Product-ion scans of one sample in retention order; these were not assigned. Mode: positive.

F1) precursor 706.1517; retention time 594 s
strong (>30%): 706.1474
medium (5-30%): 267.1529 704.5191 273.1891 704.4495 331.2209 429.1122 701.1824 351.2348 311.2740 702.8705 285.2802 227.9914 281.2961 466.2909 576.7344 282.2001 99.0800 175.1357 255.1258 685.2199 702.7068

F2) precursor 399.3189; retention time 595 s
strong (>30%): 397.2917
medium (5-30%): 264.9841 301.1803 267.1173 323.1494 153.0488 343.0340 380.0044 336.2180 382.4157 352.3951 310.8002 327.1417 339.2027 395.2039 121.0643 159.9913 249.9602 342.2647 394.8547 299.2766

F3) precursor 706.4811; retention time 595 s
strong (>30%): 706.4875
medium (5-30%): 704.8361 99.0790 117.0879 196.1529 641.4481 267.1721 312.2200 203.0576 325.2245 687.8065 700.4108 703.6637 503.3407 704.5017 215.1467 554.3754 218.1108 229.0860 166.1263 81.0330 203.0374

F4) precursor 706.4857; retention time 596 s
strong (>30%): 706.4858
medium (5-30%): 349.2216 217.1031 704.4982 704.9677 704.1596 703.5464 157.1075 215.1528 308.2948 458.2918 685.5970 101.0967 703.1570 264.1622 264.1820 536.2448 597.3267 608.8990 668.1562 703.3165 137.1072

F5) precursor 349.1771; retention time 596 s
strong (>30%): 334.2051 347.2141 331.1873 333.2125 163.0797 235.1262 330.9607 233.0822 283.9486 237.1494 304.2636

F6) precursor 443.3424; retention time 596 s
strong (>30%): 441.3069 173.0811 256.0540 441.3778 275.9008 429.5103 279.1544 223.0949 275.0319 404.0037 244.9041 369.1873 386.3027 407.3369 311.0035 383.1995
medium (5-30%): 304.0075 135.0045 251.1277 423.3753

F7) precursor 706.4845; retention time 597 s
strong (>30%): 706.4829
medium (5-30%): 703.5110 704.4836 233.1756 190.9029 659.1835 704.8307 704.3268 227.8083 215.1497 273.0752 408.2780 234.9813 553.3683 318.9992 372.9735 703.8138 254.1829 704.0447 286.1933 339.2508 514.8018

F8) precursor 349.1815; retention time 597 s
strong (>30%): 347.1775 329.1275 301.6954 282.0125 287.0015 291.1699 292.0555 305.0360 309.1726 109.0768
medium (5-30%): 217.0998 236.9142 283.1495 180.9918

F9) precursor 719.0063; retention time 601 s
strong (>30%): 719.0046 715.8148 495.2407 243.1706 717.4930 663.4482 607.3906 715.4975
medium (5-30%): 369.9117 551.3334 334.2139 716.0261 115.0763 249.9094 351.2280 439.1957 496.2755 377.2637 262.8391 582.8929 715.5991 418.3391

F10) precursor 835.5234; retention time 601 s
strong (>30%): 173.0779
medium (5-30%): 174.0849 833.5627 832.9019 832.8459 285.1354 564.4068 833.2466 807.0139
weak (<5%): 159.1352 389.2607 607.8889 634.4130 817.1759 819.8925 796.7980 204.0791 537.3841 678.9727 115.0876 669.0674 207.1264

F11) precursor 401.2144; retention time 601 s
strong (>30%): 399.3045
medium (5-30%): 352.6808 115.9641 177.9833 266.0812 153.0665 279.0890 389.7148 126.9542 125.0203 221.9935 353.6734 378.9855 351.9530
weak (<5%): 137.0559 176.1030 342.0040 353.1772 282.2834 354.1732 278.0735 279.0297

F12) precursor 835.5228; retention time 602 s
strong (>30%): 173.0788
medium (5-30%): 833.8873 833.5687 832.8932 174.0806 833.2341
weak (<5%): 738.5684 755.3680 166.1320 718.4627 157.1014 347.1074 612.9046 379.2339 401.2240 685.4333 525.3593 665.1270 832.2225 268.0337 496.2970 748.0222

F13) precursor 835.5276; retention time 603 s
strong (>30%): 173.0790
medium (5-30%): 832.8990 174.0805 833.2174 833.9081 175.0856
weak (<5%): 720.4993 310.1266 796.7994 711.4811 90.0627 221.9137 705.9177 447.2891 271.0615 471.2371 797.3038 502.4203 629.8339 701.4486 719.0005 833.5107

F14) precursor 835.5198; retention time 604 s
strong (>30%): 173.0782
medium (5-30%): 833.5649 174.0810 833.2258 685.4359 833.8880
weak (<5%): 497.3108 797.2723 493.3130 832.0483 215.1383 741.0073 777.5450 352.9038 476.3391 116.0856 269.1419 755.3507 165.0918 199.1269 501.0135 725.4416

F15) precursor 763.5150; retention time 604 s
strong (>30%): 101.0710
medium (5-30%): 706.1528 706.4840 761.3262 488.3266 626.0356 440.1670 724.4734 311.9730 479.2604 223.0965 440.2145 98.0739 261.0502 511.3309 707.4853 740.4904 252.8686 600.7897 540.8657 604.3881 675.4760

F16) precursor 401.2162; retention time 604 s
strong (>30%): 399.3075
medium (5-30%): 352.6775
weak (<5%): 353.6803 395.9736 390.2232 116.9661 317.2495 333.1862 333.0040 135.9766 361.1818 387.0123 399.1770 325.1938 173.1380 256.9161 278.0811 319.9929 358.0544 379.8248 101.0700 119.9547

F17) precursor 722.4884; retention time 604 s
strong (>30%): 685.4366
medium (5-30%): 686.4359 663.4493 720.8257 664.4599 719.0093 607.3898 551.3239
weak (<5%): 439.2070 687.4380 327.0774 719.4964 718.5002 552.3308 551.2324 631.1240 712.0945 383.1388 137.1086 608.3830 704.4869 495.2816

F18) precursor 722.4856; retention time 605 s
strong (>30%): 685.4352
medium (5-30%): 686.4384 663.4507 720.8267 551.3330 495.2694 607.3883
weak (<5%): 383.1291 664.4703 552.3317 439.2033 687.4427 719.4966 607.4285

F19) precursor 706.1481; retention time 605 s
strong (>30%): 706.1519
medium (5-30%): 608.3867 703.5137 563.3741 664.4611 117.0932 564.3810 467.3099 674.4822 495.2602 675.0942 679.4752 618.1732 656.4916 693.3837 545.3594 267.1791 336.8018 703.7875 331.1262 373.2031 116.0806

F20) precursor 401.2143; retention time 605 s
strong (>30%): 399.3068
medium (5-30%): 352.6792
weak (<5%): 287.9701 345.6596 158.9902 389.7035 342.2007 354.1545 399.2458 254.9288 247.1020 274.9442 326.1552 278.0830 178.9812 82.9466 171.1341 220.0295 228.8713 197.9790 221.9995 353.6795

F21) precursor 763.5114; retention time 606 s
strong (>30%): 101.0707
medium (5-30%): 299.8688 313.1661 525.0366 243.1627 517.0035 153.0514 393.2659 724.2455 438.2888 706.8232 591.8943 235.1011 380.8687 761.0223 100.0794 552.1992 562.3580 761.8472 443.2549 667.2861 757.5427

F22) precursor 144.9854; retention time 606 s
strong (>30%): 121.9663
medium (5-30%): 123.9661 131.9603
weak (<5%): 133.9399 100.9460

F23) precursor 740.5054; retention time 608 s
strong (>30%): 740.5089 738.5049 738.5567
medium (5-30%): 738.7549 685.4189 175.1391 737.2164 365.9939 394.2737 582.8788 583.3842 117.0895 686.4097 223.8880 736.2675 738.3339 344.9029 516.8115 720.6661 305.8771 512.6757 605.0101

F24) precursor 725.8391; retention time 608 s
strong (>30%): 685.4349 686.4417
medium (5-30%): 687.4343 724.2487 663.4570 706.4785 607.3794 551.3276 724.0065 495.2587 688.4429 665.4639
weak (<5%): 723.5418 723.8542 720.2595 670.7577 429.0409 451.1520 552.3105 723.3166 348.1415 383.1429

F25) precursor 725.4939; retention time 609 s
strong (>30%): 685.4351 686.4359 725.4880
medium (5-30%): 663.4540 664.4519 273.1878 687.4488 722.2183 495.2540 721.8126
weak (<5%): 723.4619 175.1341 683.1677 377.2424 418.3087 721.4955 456.3107 722.7578 244.1601 247.8270 722.1661 723.2978

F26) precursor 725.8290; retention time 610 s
strong (>30%): 685.4341 686.4415 725.8298
medium (5-30%): 724.2502 723.9924 687.4443 85.1013 416.3076 447.2963 468.3635 228.1423 268.9333 688.4440 463.2526 541.8161
weak (<5%): 235.1648 366.0035 117.1116 663.4615 141.0898 267.1443 723.4808

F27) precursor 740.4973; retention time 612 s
strong (>30%): 738.7560 738.5167
medium (5-30%): 99.0848 676.4880 247.8364 485.3383 160.9827 583.3911 736.7931 244.1662 496.0819 718.1799 685.4372 406.9555 735.3141 737.7629 181.0852 612.4113 662.1132 117.0964 491.0686 662.9537

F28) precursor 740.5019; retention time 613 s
strong (>30%): 740.5023 738.5511 738.5099 738.7614
medium (5-30%): 737.4960 737.2516 669.9459 561.3654 695.5306 207.0185 576.3917 230.1596 286.8540 626.9017 263.0399 381.1976 512.3259 405.0253 440.2744 629.0882 736.9891 99.0777

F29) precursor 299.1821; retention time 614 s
strong (>30%): 299.1824
medium (5-30%): 297.1703 283.1740 253.1711
weak (<5%): 86.9997 216.0997 113.0604 256.9586 277.0605 239.1198

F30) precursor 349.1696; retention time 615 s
strong (>30%): 347.1671 279.1482 333.1874 279.0105 87.0581 103.0782 131.0004 306.9759 309.1192 204.1109 315.1937 142.0765 281.1298 347.0940 174.0848 246.9701 275.3003 277.0082
medium (5-30%): 265.1747

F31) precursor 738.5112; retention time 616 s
strong (>30%): 735.8379 738.5006 735.4868 735.1331 734.7175 326.8979 409.7856 405.2674
medium (5-30%): 615.6101 671.4661 736.1656 736.6302 340.2292 458.3022 679.4276 725.2492 735.7441 729.4207 291.9488 363.9001 532.0250 723.6893

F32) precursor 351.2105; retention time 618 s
strong (>30%): 349.1865 351.2158
medium (5-30%): 304.1364 293.1241 155.1165 237.1626 349.0488 315.0130 263.1208
weak (<5%): 335.2875 217.0424 322.9307 240.2146 234.9451 294.0825 305.1349 232.9887

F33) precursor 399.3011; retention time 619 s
strong (>30%): 399.3070
medium (5-30%): 397.2916
weak (<5%): 167.0660 227.1303 152.9949 130.0972 80.9475 372.9750 256.9440 283.1085 135.0011 355.9501 395.9748 153.0326 267.9380 319.1625 375.9602 231.0147 241.0374

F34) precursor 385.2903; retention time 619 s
strong (>30%): 385.2896
medium (5-30%): 383.2707 336.8608 383.1985 135.0038 383.1541 257.9819
weak (<5%): 184.8897 152.9808 383.3173 299.1932 300.1355

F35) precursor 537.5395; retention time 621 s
strong (>30%): 537.5381 282.2790 299.3061
medium (5-30%): 283.2848 281.2982 209.1101 535.5310 497.0255 365.7925 399.3307 426.8151
weak (<5%): 121.0640 302.8246 489.8091 253.2617 357.9044 367.0760 467.2698 283.1109 503.3565 101.0696 300.3120

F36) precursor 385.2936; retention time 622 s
strong (>30%): 385.2915
medium (5-30%): 383.2770 383.1721 364.9198 249.1449 205.0856 265.2063 120.9856 253.1068 214.9404 287.1222
weak (<5%): 329.1962 160.0495 218.9630 383.2324 158.9572 181.0860 230.8911 326.2076 383.3112 217.0704 251.1064

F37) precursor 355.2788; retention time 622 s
strong (>30%): 355.2800
medium (5-30%): 353.3519 353.2729 121.0848 353.3944 353.1926 353.2272 113.0711 210.0786 296.9908 127.1463 287.0965
weak (<5%): 337.1323 316.9927 293.8962 182.0108 218.0758

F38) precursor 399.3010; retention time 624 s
strong (>30%): 399.3044
medium (5-30%): 397.2864 245.9357 123.0382 149.9834
weak (<5%): 227.9307 226.1068 233.0814 170.9774 352.6754 287.1622 378.9991 193.0899 115.9614 265.0986 329.9638 351.2206 377.7698 266.0682 284.1443 368.9976 397.1853

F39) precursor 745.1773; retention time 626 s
strong (>30%): 745.1800
medium (5-30%): 741.5149 735.2897 344.8959 521.1122 723.1260 441.2665 532.3309 741.2578 743.3716 275.9514 743.1816 160.0473 692.1172 699.9917 391.1776 627.7309 700.4849 742.7578 196.1426 299.9689 309.2044

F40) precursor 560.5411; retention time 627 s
strong (>30%): 281.2987 135.0043 362.0991 366.2720 155.0418 296.9361 305.1651 309.0909 217.1010 282.2803 354.9726 557.4421 158.9622 189.0568 451.2733 391.0802
medium (5-30%): 258.9311 557.2463 557.3699

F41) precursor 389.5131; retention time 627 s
strong (>30%): 305.1615 387.2651 231.0560 284.9928 324.9858 268.9986 265.1092 323.0413 173.0709 387.3079

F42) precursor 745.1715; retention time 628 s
strong (>30%): 745.1794
medium (5-30%): 712.3942 397.7842 741.2104 395.9188 725.4855 731.0101 741.3658 672.4196 741.5085 741.6684 743.0140 539.9957 583.9622 331.2254 742.9493 454.1240 551.3829 742.4985 216.9222 224.1716 351.0945

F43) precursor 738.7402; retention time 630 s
strong (>30%): 735.3140 496.3409 380.2568 351.2387 387.7502 736.9914 583.4117 525.3426 735.6724 735.2163 158.9876 117.0894 493.6590 358.1262 325.2167 621.4026 723.9993 736.2868 475.9714 736.6979 217.0041 735.0060

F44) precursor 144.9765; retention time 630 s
strong (>30%): 121.9655
medium (5-30%): 131.9611 123.9615
weak (<5%): 122.9707 116.9690 117.9787 114.9533 132.9711
